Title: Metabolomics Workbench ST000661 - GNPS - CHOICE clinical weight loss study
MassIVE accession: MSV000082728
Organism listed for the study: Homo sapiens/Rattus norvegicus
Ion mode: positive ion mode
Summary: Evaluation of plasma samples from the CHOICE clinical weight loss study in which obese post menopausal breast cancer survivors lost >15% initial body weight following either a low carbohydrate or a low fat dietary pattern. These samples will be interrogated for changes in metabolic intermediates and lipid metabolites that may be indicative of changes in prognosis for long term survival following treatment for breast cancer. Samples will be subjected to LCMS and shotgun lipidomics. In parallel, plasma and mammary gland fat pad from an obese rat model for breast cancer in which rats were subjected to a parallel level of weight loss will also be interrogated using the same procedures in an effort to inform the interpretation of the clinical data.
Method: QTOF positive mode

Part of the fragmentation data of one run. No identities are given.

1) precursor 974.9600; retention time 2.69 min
idx,m/z,интенсивность
1,581.2417,175
2,582.2405,22
3,637.3046,999
4,638.3089,69
5,639.3098,38
6,654.3316,167
7,659.2873,639
8,966.4366,27
9,974.9552,654

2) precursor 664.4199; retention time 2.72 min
idx,m/z,интенсивность
1,125.0013,9
2,184.0730,281
3,344.3047,6
4,487.2832,9
5,604.1099,7
6,604.2786,12
7,662.3090,8
8,664.4191,999

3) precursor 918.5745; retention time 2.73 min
idx,m/z,интенсивность
1,282.2813,24
2,525.1756,54
3,581.2400,195
4,637.3067,999
5,900.5584,33
6,918.5761,653

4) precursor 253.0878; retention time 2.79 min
idx,m/z,интенсивность
1,59.0639,424
2,88.9375,27
3,114.9520,30
4,116.9681,745
5,134.9786,60
6,152.9890,27
7,195.0358,999
8,253.0892,93

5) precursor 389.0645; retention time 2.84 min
idx,m/z,интенсивность
1,116.9682,319
2,134.9785,43
3,152.9887,26
4,195.0360,999
5,371.0536,164
6,389.0651,49

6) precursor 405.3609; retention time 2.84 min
idx,m/z,интенсивность
1,59.0604,66
2,116.9681,529
3,149.0219,105
4,151.0955,35
5,195.0355,999
6,211.0329,166
7,319.2821,331
8,322.1397,154
9,323.2205,513

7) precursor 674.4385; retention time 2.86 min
idx,m/z,интенсивность
1,184.0726,301
2,196.0414,9
3,498.1592,15
4,557.1600,41
5,614.1766,73
6,614.1965,100
7,616.1796,394
8,616.2193,54
9,674.4395,999

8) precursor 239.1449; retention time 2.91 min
idx,m/z,интенсивность
1,84.0488,227
2,84.0820,336
3,105.0343,280
4,116.9677,148
5,127.0493,663
6,128.0385,174
7,138.0398,150
8,152.0706,210
9,154.0872,360
10,155.0456,844
11,163.0731,631
12,170.0809,311
13,197.0996,999
14,197.1371,467

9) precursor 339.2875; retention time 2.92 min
idx,m/z,интенсивность
1,84.0827,40
2,98.9741,130
3,116.9679,47
4,127.0770,49
5,158.9930,122
6,195.0349,74
7,219.0173,46
8,238.1212,201
9,256.1786,46
10,256.9679,754
11,265.2470,118
12,279.0376,153
13,297.1999,75
14,339.2863,999

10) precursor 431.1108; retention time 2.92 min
idx,m/z,интенсивность
1,116.9685,203
2,134.9796,33
3,195.0354,739
4,237.0829,999
5,431.1085,70

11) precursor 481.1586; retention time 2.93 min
idx,m/z,интенсивность
1,83.0502,38
2,99.0299,88
3,112.9974,13
4,159.0346,106
5,181.0099,162
6,195.0216,18
7,211.0190,570
8,215.0815,142
9,229.0275,121
10,229.0602,38
11,274.9948,273
12,309.0654,44
13,425.0895,139
14,481.1574,999

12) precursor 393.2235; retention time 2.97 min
idx,m/z,интенсивность
1,71.0860,65
2,149.0226,999
3,149.0450,45
4,167.0341,183
5,195.0328,128
6,217.0193,63
7,232.9804,105
8,266.1411,42
9,293.0039,59
10,310.1176,60
11,351.2097,129
12,352.0435,81
13,374.9596,50
14,376.2576,286

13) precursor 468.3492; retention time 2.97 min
idx,m/z,интенсивность
1,195.0313,66
2,228.0993,71
3,327.3353,28
4,408.2316,95
5,425.3020,108
6,427.0361,65
7,468.3446,999

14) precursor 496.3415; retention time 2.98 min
idx,m/z,интенсивность
1,86.0992,22
2,104.1067,80
3,125.0004,20
4,166.0625,39
5,184.0731,419
6,313.2710,66
7,355.3217,70
8,478.3266,128
9,496.3368,999

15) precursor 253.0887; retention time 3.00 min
idx,m/z,интенсивность
1,59.0639,464
2,88.9371,30
3,114.9527,33
4,116.9683,821
5,134.9782,60
6,152.9894,32
7,195.0355,999
8,253.0892,89

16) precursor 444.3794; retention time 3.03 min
idx,m/z,интенсивность
1,58.8871,29
2,59.0641,740
3,123.0865,21
4,184.0721,37
5,260.0198,30
6,309.2132,89
7,310.2131,228
8,384.2448,18
9,444.3789,999

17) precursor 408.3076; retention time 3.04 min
idx,m/z,интенсивность
1,81.0231,80
2,94.0282,57
3,116.9695,85
4,149.0258,72
5,150.0962,64
6,178.1227,136
7,206.1543,75
8,221.1751,691
9,250.1767,999
10,266.1708,379
11,281.1524,88
12,362.3004,275
13,406.2979,330
14,408.3076,318

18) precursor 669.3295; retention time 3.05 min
idx,m/z,интенсивность
1,181.0245,25
2,257.0657,19
3,313.1179,40
4,354.8637,26
5,369.1815,113
6,442.0057,25
7,501.1436,62
8,557.2099,135
9,613.2676,323
10,616.1873,37
11,635.0009,19
12,636.0232,30
13,667.2353,27
14,669.3315,999

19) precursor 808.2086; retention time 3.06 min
idx,m/z,интенсивность
1,555.1658,23
2,612.2454,24
3,614.1793,856
4,616.1731,109
5,808.2076,999

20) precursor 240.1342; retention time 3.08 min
idx,m/z,интенсивность
1,85.0418,359
2,114.0315,21
3,115.0195,103
4,116.9466,21
5,116.9668,236
6,127.0863,656
7,154.0910,143
8,156.0760,72
9,164.0871,74
10,195.0350,67
11,198.0927,365
12,240.1346,999

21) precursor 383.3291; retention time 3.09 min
idx,m/z,интенсивность
1,81.0744,43
2,247.2449,27
3,309.2068,198
4,323.2231,31
5,365.3606,50
6,383.3316,999

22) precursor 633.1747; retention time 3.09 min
idx,m/z,интенсивность
1,498.1429,242
2,498.1671,44
3,514.1377,15
4,555.1463,124
5,560.1508,62
6,571.1901,149
7,573.1743,16
8,615.1705,65
9,616.1808,344
10,633.1768,999

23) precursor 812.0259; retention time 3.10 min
idx,m/z,интенсивность
1,339.8875,23
2,441.9815,71
3,442.0043,28
4,515.9072,21
5,575.9575,26
6,616.1606,25
7,616.1779,27
8,617.1791,183
9,618.0063,999
10,618.1794,376
11,618.2250,21
12,812.0289,196

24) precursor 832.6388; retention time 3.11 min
idx,m/z,интенсивность
1,89.0603,9
2,133.0842,9
3,177.1105,16
4,184.0768,15
5,195.0394,12
6,313.3129,9
7,772.2982,8
8,796.5534,6
9,810.5346,8
10,814.5235,9
11,814.5884,21
12,815.6053,108
13,815.6510,8
14,832.6348,999

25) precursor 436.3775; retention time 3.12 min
idx,m/z,интенсивность
1,84.0841,78
2,131.0817,32
3,152.0712,645
4,184.0749,115
5,195.0394,376
6,210.1196,165
7,376.2745,55
8,383.3286,167
9,418.3702,999
10,419.3577,116

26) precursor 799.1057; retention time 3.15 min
idx,m/z,интенсивность
1,217.0176,550
2,393.0475,43
3,411.0477,999
4,587.0530,308
5,605.0732,345
6,781.0752,48
7,781.1116,36
8,799.0972,114

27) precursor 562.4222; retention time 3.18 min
idx,m/z,интенсивность
1,104.1071,68
2,184.0746,47
3,217.0176,810
4,218.0209,269
5,367.2845,37
6,368.2862,63
7,502.2862,39
8,562.4224,999

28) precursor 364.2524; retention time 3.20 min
idx,m/z,интенсивность
1,57.0777,26
2,253.2543,56
3,254.2663,26
4,255.2599,55
5,273.2685,36
6,323.2253,999
7,329.2949,432
8,341.2352,106
9,347.3075,245
10,364.2491,49

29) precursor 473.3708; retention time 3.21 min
idx,m/z,интенсивность
1,116.9687,35
2,195.0385,172
3,237.0811,81
4,279.0185,40
5,279.1051,121
6,279.1523,94
7,309.2068,128
8,310.1970,57
9,413.0207,33
10,420.2419,33
11,430.3134,50
12,430.3376,17
13,455.3987,52
14,473.3727,999

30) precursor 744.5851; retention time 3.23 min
idx,m/z,интенсивность
1,133.0854,45
2,177.1145,22
3,184.0734,68
4,309.2070,190
5,313.3091,29
6,323.2257,30
7,327.2293,50
8,603.5427,54
9,684.4181,29
10,727.5546,82
11,744.5846,999

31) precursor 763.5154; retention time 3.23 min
idx,m/z,интенсивность
1,309.2096,150
2,327.2194,23
3,383.2463,93
4,386.4709,5
5,401.2578,91
6,401.2862,8
7,419.2219,82
8,475.2917,17
9,569.3046,15
10,635.4941,123
11,653.5029,203
12,705.4912,7
13,727.5414,225
14,763.5157,999

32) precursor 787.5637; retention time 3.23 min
idx,m/z,интенсивность
1,184.0724,18
2,309.2110,167
3,383.2446,59
4,401.2599,60
5,443.2665,899
6,475.2973,20
7,635.4894,48
8,653.5043,77
9,727.5416,299
10,769.4630,28
11,787.5590,999

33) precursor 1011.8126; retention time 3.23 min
idx,m/z,интенсивность
1,309.2106,32
2,635.4874,26
3,653.5051,36
4,667.5178,851
5,727.5424,104
6,1011.8120,999

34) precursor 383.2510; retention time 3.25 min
idx,m/z,интенсивность
1,323.2249,999
2,324.2357,62
3,341.2334,75
4,383.2543,121

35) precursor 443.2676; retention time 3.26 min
idx,m/z,интенсивность
1,131.0086,22
2,217.0153,97
3,309.2097,788
4,309.2344,66
5,323.2278,916
6,323.2574,164
7,324.2285,51
8,327.2218,178
9,383.2466,310
10,383.2782,92
11,443.2670,999

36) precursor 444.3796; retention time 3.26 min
idx,m/z,интенсивность
1,59.0645,999
2,59.0773,132
3,59.0855,201
4,150.9994,39
5,250.1613,100
6,309.2038,97
7,310.2162,586
8,323.2274,374
9,324.2300,939
10,384.2475,264
11,444.3810,880

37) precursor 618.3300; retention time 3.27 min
idx,m/z,интенсивность
1,232.9848,7
2,233.0087,24
3,424.1797,9
4,455.3552,13
5,506.1973,27
6,517.2585,110
7,535.2878,10
8,559.1706,99
9,618.3293,999

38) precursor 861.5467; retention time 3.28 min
idx,m/z,интенсивность
1,184.0729,106
2,325.0344,166
3,445.0087,57
4,503.2357,164
5,503.2624,61
6,517.2299,31
7,517.2556,62
8,577.2801,306
9,577.2994,65
10,678.4788,89
11,801.4625,145
12,843.5327,79
13,843.5839,59
14,861.5397,999

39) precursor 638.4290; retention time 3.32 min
idx,m/z,интенсивность
1,59.0632,162
2,337.0250,104
3,353.1894,244
4,354.1915,256
5,517.2535,92
6,518.2750,157
7,526.1867,205
8,526.2244,154
9,578.1973,156
10,581.2568,191
11,581.2859,98
12,582.2416,313
13,582.2863,480
14,638.4288,999

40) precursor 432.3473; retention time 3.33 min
idx,m/z,интенсивность
1,116.9688,239
2,134.9811,146
3,138.0521,94
4,166.0497,719
5,166.0705,74
6,195.0356,799
7,196.0396,307
8,237.0831,290
9,238.0853,736
10,238.1558,70
11,349.2398,70
12,390.9691,74
13,415.2585,169
14,432.3513,999

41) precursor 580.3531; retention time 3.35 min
idx,m/z,интенсивность
1,104.1060,69
2,116.9665,94
3,134.9705,29
4,182.0095,23
5,184.0726,586
6,185.0729,69
7,186.0779,96
8,195.0352,999
9,290.0666,43
10,411.3265,143
11,475.3569,37
12,520.3173,58
13,524.3690,393

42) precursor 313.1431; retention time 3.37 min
idx,m/z,интенсивность
1,59.0621,24
2,91.0552,700
3,91.0695,90
4,99.0228,63
5,118.0852,66
6,119.0876,103
7,121.0312,69
8,149.0244,999
9,205.0817,136
10,205.0948,68
11,230.1185,48
12,313.1406,112

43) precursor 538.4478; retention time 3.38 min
idx,m/z,интенсивность
1,59.0682,109
2,59.0784,17
3,184.0725,171
4,207.0286,16
5,415.3785,44
6,444.3741,230
7,461.3737,164
8,462.3834,313
9,479.3914,438
10,480.3931,684
11,538.4486,999

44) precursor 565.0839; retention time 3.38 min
idx,m/z,интенсивность
1,116.9692,31
2,195.0354,292
3,268.9514,30
4,310.9980,68
5,329.0075,186
6,353.0459,22
7,371.0562,999
8,565.0854,57

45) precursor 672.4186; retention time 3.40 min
idx,m/z,интенсивность
1,116.9676,35
2,195.0362,245
3,441.9916,24
4,442.3688,92
5,460.3783,395
6,478.3907,999
7,614.1838,52
8,636.0104,23
9,672.4219,585

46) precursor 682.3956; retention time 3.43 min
idx,m/z,интенсивность
1,59.0648,67
2,165.0314,20
3,297.1212,44
4,353.1825,149
5,353.2077,19
6,428.0197,53
7,487.3925,45
8,525.2159,78
9,581.2656,53
10,581.2852,41
11,608.2733,25
12,637.3408,922
13,637.3677,191
14,682.4007,999

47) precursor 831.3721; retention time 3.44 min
idx,m/z,интенсивность
1,116.9693,31
2,195.0357,227
3,441.9872,27
4,442.9814,17
5,581.2806,22
6,614.1741,13
7,618.0041,32
8,618.9738,13
9,619.0092,81
10,619.0422,11
11,637.1689,21
12,637.3397,190
13,813.0255,43
14,831.3724,999

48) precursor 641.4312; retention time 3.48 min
idx,m/z,интенсивность
1,116.9719,93
2,195.0318,216
3,219.1734,999
4,253.0894,82
5,371.0538,132
6,389.0798,237
7,565.0826,204
8,581.2010,83
9,581.2299,41
10,581.3693,41

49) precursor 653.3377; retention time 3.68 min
idx,m/z,интенсивность
1,181.0263,68
2,273.0342,34
3,329.0968,120
4,353.0024,88
5,369.1818,426
6,385.1550,20
7,409.0666,146
8,447.1686,142
9,485.0941,63
10,541.1585,591
11,597.2224,999
12,597.2557,77
13,621.3205,58
14,651.2418,45

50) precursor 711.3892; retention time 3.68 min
idx,m/z,интенсивность
1,59.0639,169
2,195.0374,10
3,369.1861,38
4,517.3502,84
5,541.1678,23
6,616.1717,25
7,653.3296,63
8,667.3869,19
9,693.2921,7
10,711.3914,999

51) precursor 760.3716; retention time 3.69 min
idx,m/z,интенсивность
1,163.1125,217
2,219.1734,70
3,371.0589,95
4,372.0443,68
5,486.1474,260
6,590.3475,69
7,592.1904,336
8,648.2484,300
9,675.2100,74
10,675.2780,123
11,689.0755,56
12,704.3154,915
13,724.2218,76
14,760.3803,999

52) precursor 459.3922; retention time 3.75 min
idx,m/z,интенсивность
1,59.0618,513
2,59.0739,348
3,59.0844,52
4,67.0578,56
5,83.0991,62
6,365.1516,519
7,369.2021,392
8,373.9920,263
9,403.2295,955
10,441.3441,999

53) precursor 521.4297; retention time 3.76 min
idx,m/z,интенсивность
1,59.0643,147
2,116.9733,81
3,184.0734,67
4,185.0775,20
5,195.0334,243
6,417.0141,30
7,443.3871,31
8,460.3811,128
9,461.1381,64
10,461.3774,224
11,521.4308,999

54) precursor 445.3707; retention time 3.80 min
idx,m/z,интенсивность
1,71.0843,52
2,111.1166,47
3,139.0730,48
4,149.0631,146
5,167.0707,71
6,195.0434,205
7,205.1185,220
8,341.0186,57
9,375.2993,79
10,417.3650,63
11,427.0094,42
12,427.3539,360
13,428.3671,276
14,445.3709,999

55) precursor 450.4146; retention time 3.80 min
idx,m/z,интенсивность
1,59.0633,70
2,59.0693,96
3,60.0866,120
4,89.0614,47
5,116.9701,54
6,151.0937,82
7,184.0730,44
8,195.0358,110
9,196.0391,45
10,256.1658,52
11,347.3148,999
12,390.9678,43
13,433.3842,321
14,450.4188,46

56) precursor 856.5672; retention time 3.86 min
idx,m/z,интенсивность
1,184.0727,108
2,796.2871,8
3,820.5499,12
4,838.5609,103
5,838.6099,6
6,839.5450,9
7,856.5699,999

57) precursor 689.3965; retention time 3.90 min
idx,m/z,интенсивность
1,195.0364,675
2,195.0530,170
3,299.1422,67
4,495.3919,304
5,525.0003,402
6,567.1581,46
7,627.0720,49
8,629.2498,49
9,631.1656,49
10,689.4052,999

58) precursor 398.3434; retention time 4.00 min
idx,m/z,интенсивность
1,195.0356,32
2,204.1479,33
3,268.9859,13
4,398.3411,999

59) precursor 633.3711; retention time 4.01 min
idx,m/z,интенсивность
1,116.9689,57
2,195.0359,999
3,497.1532,36
4,498.1470,238
5,555.1526,44
6,556.1550,70
7,557.1661,41
8,560.1411,63
9,560.1621,70
10,571.1783,253
11,615.1638,58
12,615.1840,29
13,616.1764,123
14,633.3737,209

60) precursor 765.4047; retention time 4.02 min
idx,m/z,интенсивность
1,135.0217,24
2,294.0899,30
3,340.1265,26
4,378.1794,63
5,542.2088,247
6,571.1635,25
7,571.1773,33
8,748.3742,999
9,765.4104,167

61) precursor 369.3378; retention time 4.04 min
idx,m/z,интенсивность
1,85.0677,999
2,95.0840,218
3,116.9831,61
4,273.2876,93
5,308.9694,295

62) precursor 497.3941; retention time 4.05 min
idx,m/z,интенсивность
1,59.0637,999
2,59.0744,192
3,104.1068,102
4,184.0768,203
5,428.3513,207
6,429.3591,691
7,429.3810,311
8,437.2593,314
9,464.4063,323

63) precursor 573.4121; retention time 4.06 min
idx,m/z,интенсивность
1,59.0629,139
2,59.0694,71
3,116.9655,52
4,195.0346,816
5,431.1776,25
6,459.3550,104
7,555.3624,57
8,555.4521,114
9,573.4095,999

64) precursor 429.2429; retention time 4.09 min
idx,m/z,интенсивность
1,116.9709,126
2,177.0911,56
3,193.0227,88
4,195.0383,409
5,235.0684,485
6,268.9595,69
7,278.9767,35
8,329.0052,153
9,369.9191,162
10,371.0511,999
11,371.0758,447
12,392.9859,42

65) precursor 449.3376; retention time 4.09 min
idx,m/z,интенсивность
1,59.0634,999
2,59.0726,555
3,116.9673,379
4,154.0514,316
5,195.0353,267
6,224.1855,95
7,232.9740,97
8,255.0091,102
9,388.9680,251
10,431.0432,132

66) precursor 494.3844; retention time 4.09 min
idx,m/z,интенсивность
1,124.0391,8
2,125.0624,24
3,169.0506,37
4,183.0650,38
5,195.0383,20
6,404.3560,14
7,405.3625,378
8,419.3576,29
9,431.3478,15
10,447.3506,60
11,476.3680,208
12,494.3850,999

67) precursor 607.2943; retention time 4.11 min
idx,m/z,интенсивность
1,195.0368,35
2,217.0179,567
3,371.0580,571
4,412.0510,93
5,413.0309,206
6,413.0552,62
7,413.2639,999
8,413.2886,360
9,607.2932,587

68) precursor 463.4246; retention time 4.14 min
idx,m/z,интенсивность
1,151.0752,73
2,152.0784,44
3,165.0911,59
4,166.0871,136
5,167.0905,42
6,177.0910,36
7,178.0877,41
8,203.1062,63
9,204.1107,54
10,205.1233,30
11,416.3596,40
12,428.3628,209
13,445.3875,999
14,446.3729,50

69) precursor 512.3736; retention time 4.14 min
idx,m/z,интенсивность
1,155.0711,25
2,167.0691,26
3,177.1135,107
4,417.3333,41
5,435.3440,126
6,453.9832,85
7,512.3714,999

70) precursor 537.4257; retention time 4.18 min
idx,m/z,интенсивность
1,59.0639,245
2,134.9809,10
3,147.0609,11
4,195.0341,99
5,238.9993,17
6,259.0677,14
7,281.0484,19
8,461.4037,14
9,537.4265,999

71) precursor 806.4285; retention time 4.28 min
idx,m/z,интенсивность
1,59.0716,10
2,184.0742,223
3,307.2231,26
4,614.1716,90
5,614.1995,54
6,746.3735,279
7,747.4567,20
8,747.4818,40
9,806.4271,999

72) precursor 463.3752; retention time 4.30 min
idx,m/z,интенсивность
1,139.0746,163
2,151.0758,120
3,166.0892,144
4,192.1101,96
5,195.0367,127
6,203.1052,63
7,205.1237,72
8,415.3593,87
9,416.3596,487
10,418.3833,163
11,421.3642,94
12,434.3721,92
13,445.3774,999
14,446.3667,90

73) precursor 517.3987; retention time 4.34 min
idx,m/z,интенсивность
1,165.0896,708
2,195.0383,110
3,429.3666,301
4,456.9868,117
5,517.4033,999

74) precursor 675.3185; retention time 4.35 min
idx,m/z,интенсивность
1,442.9892,22
2,469.1490,8
3,469.1789,6
4,498.1635,6
5,571.1890,5
6,614.1766,6
7,615.1835,137
8,615.2363,6
9,616.1748,56
10,616.2051,10
11,617.1768,164
12,619.0385,13
13,673.1691,7
14,675.3201,999

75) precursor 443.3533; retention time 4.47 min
idx,m/z,интенсивность
1,67.0549,36
2,137.1290,77
3,149.0606,53
4,179.0676,59
5,184.0703,248
6,229.1199,66
7,339.0039,121
8,443.3569,999

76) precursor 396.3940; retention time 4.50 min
idx,m/z,интенсивность
1,59.0638,999
2,71.0899,82
3,97.1031,35
4,101.0623,93
5,149.0238,409
6,195.0399,49
7,201.0421,73
8,202.0449,31
9,202.0521,38
10,249.0782,69
11,261.1585,28
12,338.3433,210
13,379.2093,300
14,396.3929,197

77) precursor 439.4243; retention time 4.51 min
idx,m/z,интенсивность
1,102.0905,378
2,102.0962,460
3,102.1211,95
4,195.0444,261
5,201.0573,531
6,376.2856,999
7,380.1400,183
8,421.3476,961

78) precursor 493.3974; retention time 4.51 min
idx,m/z,интенсивность
1,59.0616,254
2,59.0711,50
3,59.0792,76
4,195.0375,31
5,493.3971,999

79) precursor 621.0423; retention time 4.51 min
idx,m/z,интенсивность
1,148.8869,50
2,232.9817,116
3,324.9052,183
4,324.9269,37
5,342.9150,38
6,427.0110,731
7,427.0507,42
8,445.0207,43
9,603.0049,25
10,603.0332,344
11,621.0379,999

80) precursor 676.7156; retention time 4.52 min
idx,m/z,интенсивность
1,303.3025,50
2,304.3083,38
3,321.3148,125
4,322.3193,82
5,338.3414,999
6,339.3446,899
7,616.1767,26

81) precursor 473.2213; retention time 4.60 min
idx,m/z,интенсивность
1,147.0202,124
2,147.1168,42
3,165.0308,49
4,210.9916,35
5,229.0022,44
6,305.0329,47
7,361.0955,109
8,361.1921,23
9,417.1593,999
10,473.2217,410

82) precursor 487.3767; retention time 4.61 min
idx,m/z,интенсивность
1,146.8745,122
2,148.8901,77
3,165.0915,70
4,217.0184,62
5,232.9815,197
6,324.9093,270
7,427.0102,999
8,427.3638,146
9,445.0264,74
10,445.3684,786
11,469.3430,76
12,469.3648,122
13,469.3906,73
14,487.3743,689

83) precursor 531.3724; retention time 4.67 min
idx,m/z,интенсивность
1,59.0636,167
2,59.0800,36
3,104.1199,63
4,496.4130,103
5,513.2054,140
6,531.3719,999

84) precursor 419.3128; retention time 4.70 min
idx,m/z,интенсивность
1,57.0751,199
2,71.0882,258
3,85.1031,211
4,121.0273,50
5,127.1484,253
6,127.1647,52
7,149.0229,865
8,167.0313,97
9,275.1691,275
10,293.1764,274
11,419.3148,999

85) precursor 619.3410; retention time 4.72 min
idx,m/z,интенсивность
1,184.0740,328
2,433.1562,670
3,509.1883,999
4,546.2079,565

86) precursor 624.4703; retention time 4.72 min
idx,m/z,интенсивность
1,223.0514,129
2,224.0543,128
3,225.0578,108
4,280.1176,127
5,281.1204,92
6,336.1799,118
7,337.1835,116
8,455.1278,226
9,456.1300,219
10,510.1884,141
11,511.1920,631
12,512.1942,999
13,567.2536,265
14,568.2568,880

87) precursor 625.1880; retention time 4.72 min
idx,m/z,интенсивность
1,223.0488,142
2,224.0512,99
3,279.1163,100
4,281.1302,76
5,435.1647,113
6,455.1342,158
7,509.1721,122
8,509.1945,132
9,511.1898,296
10,512.1783,124
11,513.1984,82
12,565.2458,999
13,568.2579,129
14,569.2706,81

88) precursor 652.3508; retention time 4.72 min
idx,m/z,интенсивность
1,223.0487,34
2,335.1659,36
3,433.1692,41
4,453.1259,32
5,509.1849,160
6,565.2357,67
7,565.2589,85
8,621.3098,999
9,625.1359,33
10,652.3503,580

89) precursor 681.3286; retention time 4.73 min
idx,m/z,интенсивность
1,215.1430,37
2,223.0521,86
3,271.2059,94
4,279.1153,116
5,335.1776,160
6,397.0604,34
7,453.1230,172
8,509.1852,519
9,565.2479,523
10,619.3429,33
11,621.3104,999

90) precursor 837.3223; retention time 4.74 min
idx,m/z,интенсивность
1,217.0174,248
2,643.2927,929
3,834.6724,26
4,837.3223,999

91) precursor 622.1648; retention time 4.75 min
idx,m/z,интенсивность
1,223.0518,241
2,224.0545,97
3,271.2046,133
4,272.2087,106
5,279.1138,198
6,280.1165,137
7,335.1772,154
8,336.1796,151
9,453.1226,241
10,454.1263,275
11,509.1851,516
12,510.1887,999
13,565.2487,269
14,566.2519,713
